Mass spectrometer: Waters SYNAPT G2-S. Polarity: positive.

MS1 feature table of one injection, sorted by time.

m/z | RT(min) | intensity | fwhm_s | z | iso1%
643.063 | 5.29 | 1.6e3 | 6 | - | -
397.056 | 5.29 | 1.6e3 | 6 | - | -
561.062 | 5.29 | 1.4e3 | 5 | - | -
837.004 | 5.29 | 7.8e2 | 4 | - | -
755.001 | 5.29 | 7.5e2 | 7 | - | -
490.960 | 5.29 | 5.9e2 | 13 | - | -
620.969 | 5.31 | 2.5e3 | 9 | - | -
677.975 | 5.31 | 2.1e3 | 13 | - | -
636.973 | 5.31 | 1.9e3 | 5 | - | -
746.999 | 5.31 | 8.2e2 | 13 | - | -
772.991 | 5.31 | 8.1e2 | 10 | - | -
672.997 | 5.31 | 7.4e2 | 9 | - | -
500.992 | 5.31 | 7.2e2 | 14 | - | -
590.990 | 5.31 | 5.9e2 | 6 | - | -
637.475 | 5.31 | 5.3e2 | 6 | - | -
810.505 | 5.31 | 5.3e2 | 5 | 2 | 84
554.970 | 5.31 | 5.2e2 | 9 | - | -
226.045 | 5.33 | 1.8e3 | 6 | 1 | 18
759.978 | 5.33 | 1.5e3 | 11 | 1 | 35
508.991 | 5.33 | 9.1e2 | 9 | - | -
818.968 | 5.33 | 9.0e2 | 8 | - | -
494.034 | 5.33 | 7.2e2 | 7 | - | -
842.497 | 5.33 | 7.1e2 | 12 | - | -
801.980 | 5.33 | 6.1e2 | 6 | - | -
353.117 | 5.33 | 5.6e2 | 5 | - | -
773.003 | 5.33 | 5.2e2 | 10 | 2 | 68
718.977 | 5.35 | 1.5e3 | 6 | - | -
800.980 | 5.35 | 1.1e3 | 5 | 2 | 62
829.002 | 5.35 | 1.0e3 | 6 | 1 | 34
664.997 | 5.35 | 7.6e2 | 12 | - | -
731.990 | 5.35 | 7.0e2 | 12 | - | -
690.992 | 5.35 | 6.3e2 | 11 | 2 | 42
768.999 | 5.35 | 5.3e2 | 11 | - | -
596.472 | 5.35 | 5.1e2 | 9 | 2 | 95
761.516 | 5.36 | 1.5e3 | 7 | - | -
720.014 | 5.36 | 1.3e3 | 7 | - | -
813.998 | 5.36 | 9.5e2 | 11 | - | -
256.053 | 5.36 | 8.0e2 | 6 | - | -
830.984 | 5.36 | 6.3e2 | 7 | 2 | 62
785.982 | 5.36 | 5.6e2 | 12 | - | -
